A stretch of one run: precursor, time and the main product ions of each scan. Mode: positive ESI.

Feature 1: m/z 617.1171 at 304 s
strong (>30%): 237.078 219.125 177.109 175.136 193.054 117.086 221.214 206.063 599.434 608.330 615.333 234.189 325.125 527.061 89.051 283.177 614.323 368.202 366.164 537.282 159.116 171.909 615.375 133.086 191.096 614.507 149.021 470.096

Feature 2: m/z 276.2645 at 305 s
strong (>30%): 276.268
medium (5-30%): 184.207
weak (<5%): 91.052 115.998 233.126 199.011 190.152 274.280 92.056 149.014 169.197 121.104 193.125 152.950 170.189 217.106 231.171 259.140

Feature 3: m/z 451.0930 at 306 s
strong (>30%): 331.219 133.088 163.114 449.251 449.294 194.080 139.115 219.144 259.099 323.841 366.931 273.186 119.079 212.229 417.280 234.013 407.168 238.142 428.105 413.222 337.244 205.158 382.296 274.122 208.877 432.290
medium (5-30%): 374.412 349.176

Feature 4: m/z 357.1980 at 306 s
strong (>30%): 357.201
medium (5-30%): 339.193 111.113 113.058 355.192 295.231 254.198 297.173 342.144 163.105 326.062 317.221 149.019 193.055 205.082 187.037 337.170 303.122 243.134 253.193 336.004 197.174 319.218 341.198 303.202 311.225 313.205 171.104

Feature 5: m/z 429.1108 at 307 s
strong (>30%): 255.247 221.137 365.138 385.101 169.106 249.175 371.210 129.059 168.122 341.055 300.199 369.252 252.190 387.142 133.056 133.084 155.070 265.121 254.250 359.148 237.075 339.254 369.191 382.151 387.231 237.110 297.137 369.219

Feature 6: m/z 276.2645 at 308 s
strong (>30%): 184.216 131.086 199.140 223.146 113.093 181.119 190.165 155.103 259.200 135.046
medium (5-30%): 235.276 91.053 274.276

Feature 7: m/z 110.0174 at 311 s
strong (>30%): 98.513
medium (5-30%): 99.512 87.003 100.940

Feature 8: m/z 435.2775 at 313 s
strong (>30%): 228.119 417.275 199.148
medium (5-30%): 418.277 121.034 122.046 156.038 183.183 119.084 209.126 281.137 296.206 237.144 359.232 370.204 131.053 419.278 416.272 383.135 413.225 296.117 173.131 230.119 99.078 103.077 341.134 347.247 373.191

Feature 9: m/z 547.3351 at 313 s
strong (>30%): 545.344 89.060 133.082 429.110 173.008 190.124 117.093 339.162 244.135 406.191 267.223 239.145 528.374 178.112 514.709
medium (5-30%): 458.309 290.247 509.280 296.682 538.851 343.195 331.169 501.377 538.513 339.186 285.244 305.171 473.302

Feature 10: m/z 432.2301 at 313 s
strong (>30%): 119.084 415.209
medium (5-30%): 416.214 228.118 281.140 133.064 237.074 107.087 297.131 147.067 191.127 195.118 117.090
weak (<5%): 91.054 188.126 136.082 121.041

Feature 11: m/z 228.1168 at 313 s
strong (>30%): 228.118
medium (5-30%): 93.069 139.077 219.113 156.087 135.082 135.116 177.125 210.155 191.180 150.151 111.985 153.124 199.145 215.041 209.155
weak (<5%): 211.160 75.043

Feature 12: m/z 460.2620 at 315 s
strong (>30%): 415.215 119.086 460.269
medium (5-30%): 416.214 135.080 120.088 417.221 119.109 281.140 147.067 283.147 341.834
weak (<5%): 249.147 355.252 441.328 415.377 282.139 111.041 129.056 429.123

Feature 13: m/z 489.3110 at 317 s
strong (>30%): 407.296 471.316 425.304 453.343 408.307 487.293 187.149 133.087 383.293 125.095 201.161 453.302 487.342 384.300 261.169 255.223 454.301 311.341 334.256 253.143 189.165 298.178 378.200 244.915 255.185 474.187 389.675 109.094

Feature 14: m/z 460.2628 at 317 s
strong (>30%): 415.219 161.096 119.087 256.114 383.028 228.120 458.296 441.337 188.056 200.102 440.378 319.178 195.125 289.907 151.096 220.184 457.304 188.133 307.201
medium (5-30%): 198.054 159.033 329.189 371.225 233.111 267.002 440.317 281.135 416.207

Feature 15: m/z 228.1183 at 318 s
strong (>30%): 154.073 129.091 121.101 145.102 204.953

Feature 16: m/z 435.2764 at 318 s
strong (>30%): 228.122
medium (5-30%): 357.244 121.040 196.006 216.133 187.153 230.266 417.274 282.138 197.115 292.214 280.112 251.158 401.268 279.110 420.312 319.215 418.331 178.114 344.168 229.123 375.215 379.183 433.221 418.296 433.279 397.200 397.314

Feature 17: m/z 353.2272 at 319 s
strong (>30%): 167.106 273.224 307.225 255.210
medium (5-30%): 142.942 168.108 274.219 185.131 309.246 205.008 139.110 331.306 320.231 319.232 291.232 351.238 109.100 230.199 193.124 149.100 227.139 270.190 233.226 245.151 229.151 289.234 333.207 304.735

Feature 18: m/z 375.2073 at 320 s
strong (>30%): 270.247
medium (5-30%): 328.991 358.295 201.167 268.113 226.210 227.149 373.201 220.060 89.057 199.059 235.096 313.175 201.112 335.214 193.012 373.321 327.095 232.063 313.207 334.206 280.903 347.213 327.186 267.186 373.159 242.190

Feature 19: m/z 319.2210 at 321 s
strong (>30%): 273.219 255.214
medium (5-30%): 199.152 274.223 317.199 247.139 177.086 278.961 85.102 300.186 202.172 136.919 113.094 257.236 231.207 149.095 250.110 300.287 137.058 253.194 282.161 304.194 159.117 149.009 267.181 272.205 259.203 191.144

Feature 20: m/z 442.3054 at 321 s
strong (>30%): 442.310
medium (5-30%): 156.930 213.077 186.148 277.134 319.128 177.122 233.059 348.274 373.116 179.107 427.263 402.175 134.087 142.935 396.158 427.303 195.968 365.121 383.155 378.158 253.083 360.152 145.126 305.159 297.932 337.131 379.202

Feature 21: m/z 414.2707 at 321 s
strong (>30%): 414.266 119.087 412.347
medium (5-30%): 167.104 288.236 120.088 127.078 337.248 263.203 350.978 396.275 412.412 323.263 133.067 363.233 373.237 307.263 87.042 313.211 227.141 327.222 283.178 379.204

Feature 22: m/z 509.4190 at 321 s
strong (>30%): 266.206 314.270 402.319 358.296
medium (5-30%): 270.238 490.374 267.212 261.072 226.218 315.274 129.093 464.361 265.171 321.096 403.322 491.386 446.347 89.064 471.381 213.118 175.003 428.339 358.239 175.099 315.170 331.156 251.066 443.760

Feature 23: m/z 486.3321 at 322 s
strong (>30%): 486.339
medium (5-30%): 341.165 103.041 159.115 452.327 364.156 423.283 177.107 483.370 239.158 471.398 261.184 298.180 420.101 191.141 385.004 219.139 281.098 263.158 104.080 407.148 193.053 469.293 327.240 89.057 484.437 425.303 296.226

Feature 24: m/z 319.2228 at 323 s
strong (>30%): 273.221 301.215 317.222 317.189
medium (5-30%): 257.227 99.078 259.167 274.223 300.193 207.044 273.182 153.128 191.137 109.099 291.243 165.127 289.145 255.116 173.132 215.096 288.684 188.152 262.079 139.111 195.114 126.136 151.101 247.238

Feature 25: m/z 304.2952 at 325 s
strong (>30%): 136.112 91.053
medium (5-30%): 201.165 85.098 287.169 180.110 109.111 184.209 213.242 131.087 302.301 285.226 137.116 261.182 159.126 179.102 171.198 225.131 247.177 147.126 300.906 151.074 212.237 195.119 257.218 302.277 286.273 187.112

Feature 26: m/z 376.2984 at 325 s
strong (>30%): 226.217
medium (5-30%): 227.222 376.300 331.225 135.118 232.133 339.234 359.110 374.317 300.700 210.080 255.191
weak (<5%): 294.676 228.227 271.240 167.140 239.197 346.270 107.050

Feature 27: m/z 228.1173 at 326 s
strong (>30%): 163.945 133.099 183.143 203.995 111.097

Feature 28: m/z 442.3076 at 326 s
strong (>30%): 321.093 345.231 423.353 266.200 404.097 189.163 325.287 402.221 203.085 101.070 327.008 341.132 237.168 423.327 185.154 141.958 338.299 286.188 371.239 378.160 227.001 190.018 305.165 439.509 440.276 389.004 390.177 415.964

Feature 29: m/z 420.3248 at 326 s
strong (>30%): 226.218 420.329
medium (5-30%): 359.218 227.216 89.015 396.126 401.774 274.178 374.335 253.100 265.185 213.930 344.733 107.086 215.191 283.175 336.166 314.300 398.229 203.178
weak (<5%): 325.122

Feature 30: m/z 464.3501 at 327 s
strong (>30%): 226.218
medium (5-30%): 207.138 227.217 312.755 133.085 301.234 341.206 89.058 173.113 101.061 346.213 233.130 131.081 420.338 171.079 288.264 312.170 298.070 427.802 239.148 291.219 249.144 299.201 244.080 281.031 173.082 421.360 461.329

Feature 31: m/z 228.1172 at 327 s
strong (>30%): 228.118
medium (5-30%): 105.035 163.946 83.096 151.039

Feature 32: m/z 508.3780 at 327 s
strong (>30%): 226.217
medium (5-30%): 464.356 227.220 206.056 325.154 243.149 107.089 133.085 276.148 506.368 267.169 225.258 489.359 187.145 177.113 301.152 126.096 491.358 461.747 205.146 213.155 454.315 466.985 505.297 175.096 261.228 310.186 488.059

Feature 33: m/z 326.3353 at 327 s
strong (>30%): 326.337
medium (5-30%): 309.224 145.054 276.250 251.109 311.220 285.276 324.333
weak (<5%): 291.196 217.203 298.166 263.197 280.225

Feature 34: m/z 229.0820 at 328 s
strong (>30%): 229.084 181.058
medium (5-30%): 151.010 128.061 151.045 211.123 105.039 165.089

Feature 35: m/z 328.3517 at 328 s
strong (>30%): 326.341 226.217
medium (5-30%): 227.221 235.203 217.198 111.113 299.278 125.082 180.089 265.070 268.206 182.192 81.069 249.260 311.123 300.262 203.182 326.235 321.196 113.096 296.724 309.241 175.145 309.122 143.010

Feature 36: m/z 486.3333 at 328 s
strong (>30%): 228.122 439.321 255.216 484.304 435.333 189.162 409.278 411.328 441.218 345.200 421.291 167.108 201.108 321.185 261.172 211.169 416.284 133.087 219.762 252.156 185.130 301.176
medium (5-30%): 226.098 454.393 209.157 440.330 442.381 281.195

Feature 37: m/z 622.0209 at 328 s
strong (>30%): 622.029
medium (5-30%): 337.106 620.376 89.058 269.122 325.146 336.225 391.980 436.181 206.047 619.371 255.014 291.095 335.222 255.209 338.213 479.219 340.142 489.890 360.218 322.153 345.182 301.166 197.133 404.219 447.266 341.171 436.246

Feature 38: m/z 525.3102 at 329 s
strong (>30%): 525.314
medium (5-30%): 522.340 457.332 228.122 411.319 481.337 123.097 99.069
weak (<5%): 89.063 229.117 375.220 163.111 97.061 322.272 167.064 413.258 187.143 235.167 522.421 413.079 522.972 316.239 511.301 522.234 101.060 199.141 275.078 326.226

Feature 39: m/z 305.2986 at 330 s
strong (>30%): 305.301 303.231 91.054 259.238
medium (5-30%): 136.115 135.115 149.132 212.234 201.162 124.124 161.056 189.084 269.183 123.117 294.088 133.104 271.209 95.086 177.132 179.179 202.169 257.229 287.240 289.212 258.709 175.145 92.058 137.123

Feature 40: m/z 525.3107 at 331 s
strong (>30%): 228.120 143.107 523.339 150.024 523.307 441.355 341.150 133.089 269.964 157.097 103.035 267.171 507.356 113.056 147.123 210.110 302.076 411.269 522.342 86.071 439.312 501.802 522.273 459.319 507.306 189.103 411.327 178.123

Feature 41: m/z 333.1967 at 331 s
strong (>30%): 333.200 317.220
medium (5-30%): 239.186 206.086 105.066 189.138 175.087 271.210 198.103 313.203 163.169 248.139 121.098 249.982 230.105 211.144 331.186 159.130 331.229 281.245 287.196 253.202 259.204 260.208 149.062 289.134 327.233 280.234

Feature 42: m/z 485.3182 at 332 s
strong (>30%): 228.122 483.294 193.108 331.162 201.092 372.702 441.274 325.138 280.219 375.296 227.196
medium (5-30%): 337.126 357.231 83.085 298.064 133.091 196.118 482.295 251.170 410.223 446.740 265.167 444.129 395.073 315.165 311.198 324.246 103.075

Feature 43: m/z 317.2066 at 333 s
strong (>30%): 317.211
medium (5-30%): 271.207 299.201 165.129 253.197 189.128
weak (<5%): 159.122 272.207 300.204 233.115 149.097 164.115 215.147 230.159 159.080 211.151 183.117 243.213 163.121 145.109 195.127 161.134 139.073 243.137 107.049 175.147 289.215 299.065

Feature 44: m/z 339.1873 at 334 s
strong (>30%): 321.181 322.186 280.233
medium (5-30%): 337.240 107.070 297.101 217.183 281.057 209.153 213.135 305.211 85.052 173.092 282.236 295.060 195.124 303.227 276.235 293.246 319.255 255.200 292.246 337.071 322.247
weak (<5%): 326.395

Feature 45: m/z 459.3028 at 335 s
strong (>30%): 441.306 316.885 207.138 189.170 394.245 337.111 188.132 95.083 457.364 253.197 345.270 206.160 432.171 187.159
medium (5-30%): 164.160 341.232 216.143 159.077 213.123 141.085 263.236 379.261 397.326 201.164 457.319 417.141 91.054 188.153

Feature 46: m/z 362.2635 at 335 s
strong (>30%): 303.229 321.254 257.225 316.194 188.130 345.235 304.228
medium (5-30%): 89.052 238.135 285.216 271.163 327.165 145.066 205.198 317.221 225.096 135.112 179.110 251.206 318.210 259.233 253.153 189.154 322.137 307.141 299.206 301.176
weak (<5%): 213.163

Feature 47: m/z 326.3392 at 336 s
strong (>30%): 326.341
weak (<5%): 285.282 171.104 250.040 289.195 286.289 308.187 165.132 193.119 135.045 309.211 260.263 235.207 253.138 291.192 142.948 266.132 324.242 149.128 293.220 324.329 143.123 275.114 277.933

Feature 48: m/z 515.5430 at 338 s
strong (>30%): 258.280
medium (5-30%): 515.550 259.277 513.351 275.121 511.239
weak (<5%): 379.146 221.141 293.217

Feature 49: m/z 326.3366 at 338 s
strong (>30%): 326.341
weak (<5%): 286.299 324.173 262.229 320.047 256.196 293.204 135.115 265.161 268.256

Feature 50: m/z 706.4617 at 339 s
strong (>30%): 706.469
medium (5-30%): 133.087
weak (<5%): 371.254 704.504 89.060 186.130 103.075 315.170 400.179 664.708 425.179 704.421 254.260 293.078 134.086 284.133 536.402 399.171 221.136 389.164 542.796 703.539 163.059 688.197 199.107 466.189 561.909 686.550

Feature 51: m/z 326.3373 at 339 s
strong (>30%): 326.341
medium (5-30%): 293.209 221.101 120.045 119.035 108.087 280.225 215.971 146.099
weak (<5%): 231.218 267.265 285.282 287.784

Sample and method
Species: Homo sapiens
Acquired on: maXis
Preparation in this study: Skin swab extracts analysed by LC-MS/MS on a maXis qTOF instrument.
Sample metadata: material: skin swab extract
Project: skin swabs
Tags: skin swabs, lesions
MassIVE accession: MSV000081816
